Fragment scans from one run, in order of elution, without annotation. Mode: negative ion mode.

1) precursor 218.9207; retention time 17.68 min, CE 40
MZ 78.9590 y 100 | MZ 133.0661 y 11 | MZ 203.1441 y 10

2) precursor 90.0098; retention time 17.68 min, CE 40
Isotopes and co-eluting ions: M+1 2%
MZ 90.0098 y 100

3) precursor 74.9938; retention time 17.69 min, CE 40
MZ 59.9672 y 100 | MZ 73.0295 y 5 | MZ 74.9898 y 82 |
MZ 74.9941 y 46

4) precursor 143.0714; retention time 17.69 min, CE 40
MZ 70.3964 y 96 | MZ 70.5068 y 100 | MZ 71.4943 y 86 |
MZ 75.8595 y 92 | MZ 78.9622 y 79 | MZ 95.7418 y 95

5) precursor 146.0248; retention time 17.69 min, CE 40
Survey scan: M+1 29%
MZ 51.4113 y 17 | MZ 60.6579 y 21 | MZ 146.0245 y 100

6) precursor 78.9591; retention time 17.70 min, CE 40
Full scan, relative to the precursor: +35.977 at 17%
MZ 78.9189 y 2 | MZ 78.9591 y 100

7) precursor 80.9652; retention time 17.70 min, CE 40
MZ 78.9591 y 30 | MZ 80.9653 y 100

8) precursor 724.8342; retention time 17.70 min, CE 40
MZ 78.9589 y 17 | MZ 141.8838 y 12 | MZ 156.9463 y 77 |
MZ 174.9566 y 100 | MZ 224.8204 y 13 | MZ 241.1385 y 14 |
MZ 301.2876 y 13 | MZ 336.8702 y 14 | MZ 372.8969 y 43 |
MZ 395.3919 y 14

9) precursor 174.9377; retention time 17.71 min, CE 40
MZ 78.9591 y 46 | MZ 156.9462 y 100

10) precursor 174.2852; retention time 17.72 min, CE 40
MZ 78.9590 y 39 | MZ 156.9461 y 100

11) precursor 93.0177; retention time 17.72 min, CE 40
MZ 65.0396 y 97 | MZ 73.0116 y 30 | MZ 74.9909 y 100 |
MZ 76.9877 y 68

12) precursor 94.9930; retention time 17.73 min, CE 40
MZ 76.9701 y 100 | MZ 78.9590 y 10 | MZ 94.9931 y 18

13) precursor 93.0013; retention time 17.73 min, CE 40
MZ 65.0396 y 94 | MZ 73.0115 y 34 | MZ 74.9906 y 100 |
MZ 76.9877 y 57 | MZ 93.0016 y 26

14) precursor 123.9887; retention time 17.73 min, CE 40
MZ 56.9314 y 71 | MZ 78.9588 y 100

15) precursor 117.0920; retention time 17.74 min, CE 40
MZ 99.9258 y 100

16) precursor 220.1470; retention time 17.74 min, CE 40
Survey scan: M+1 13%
MZ 148.0529 y 7 | MZ 205.1235 y 31 | MZ 220.1476 y 100

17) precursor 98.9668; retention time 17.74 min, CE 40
MZ 51.3245 y 83 | MZ 52.5067 y 73 | MZ 55.0078 y 70 |
MZ 60.4049 y 78 | MZ 85.3854 y 82 | MZ 89.5795 y 82 |
MZ 91.0610 y 100

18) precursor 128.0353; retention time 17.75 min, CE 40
MZ 69.8523 y 66 | MZ 81.5477 y 61 | MZ 94.9259 y 67 |
MZ 98.1594 y 69 | MZ 128.0351 y 100

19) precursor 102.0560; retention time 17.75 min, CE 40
MZ 51.2485 y 77 | MZ 55.3173 y 84 | MZ 73.0294 y 100 |
MZ 102.0562 y 87

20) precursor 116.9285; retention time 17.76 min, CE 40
MZ 52.7457 y 7 | MZ 100.9258 y 100

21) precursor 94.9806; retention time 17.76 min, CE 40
MZ 63.7491 y 5 | MZ 77.9696 y 100 | MZ 78.9590 y 6 |
MZ 83.7147 y 5

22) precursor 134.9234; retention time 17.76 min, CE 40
MZ 57.9498 y 61 | MZ 90.9334 y 100 | MZ 93.0345 y 87 |
MZ 107.0503 y 98 | MZ 107.9016 y 76

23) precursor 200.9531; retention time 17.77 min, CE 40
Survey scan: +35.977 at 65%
MZ 63.9354 y 4 | MZ 78.9590 y 20 | MZ 156.9460 y 92 |
MZ 200.9533 y 100

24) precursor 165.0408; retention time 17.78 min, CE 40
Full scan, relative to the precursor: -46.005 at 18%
MZ 74.9909 y 8 | MZ 121.0294 y 15 | MZ 149.0095 y 100 |
MZ 165.0412 y 20

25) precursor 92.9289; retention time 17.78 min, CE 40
MZ 65.0396 y 92 | MZ 73.0114 y 49 | MZ 74.9908 y 100 |
MZ 76.9877 y 66 | MZ 92.9289 y 76

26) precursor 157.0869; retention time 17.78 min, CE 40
MZ 78.9590 y 100

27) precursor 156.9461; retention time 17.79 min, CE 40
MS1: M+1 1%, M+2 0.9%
MZ 78.9590 y 100 | MZ 156.9461 y 79

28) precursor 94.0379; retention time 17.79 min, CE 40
MZ 59.8890 y 3 | MZ 66.0347 y 8 | MZ 66.0427 y 3 |
MZ 76.9699 y 9 | MZ 94.0379 y 100

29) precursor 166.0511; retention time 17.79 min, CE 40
MZ 68.9956 y 3 | MZ 79.9574 y 53 | MZ 80.9651 y 3 |
MZ 136.0524 y 5 | MZ 150.0095 y 4 | MZ 166.0541 y 100

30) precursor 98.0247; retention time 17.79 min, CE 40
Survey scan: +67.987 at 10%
MZ 61.6284 y 13 | MZ 64.2913 y 9 | MZ 98.0247 y 100

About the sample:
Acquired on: Thermo Q Exactive HF-X Orbitrap
Sample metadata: method: negative ion data-dependent MS/MS; run type: pooled QC; chromatography: HILIC; SeQuant ZIC- pHILIC (150 x 2.1mm,5um); material: Blood (serum)
Study: Aromatic Microbial Metabolite Hippuric Acid Potentiates Pro-Inflammatory Responses in Macrophages through TLR-MyD88 Signaling and Lipid Remodeling - Non-targeted metabolomics of C57BL/6 mice infected with Escherichia coli
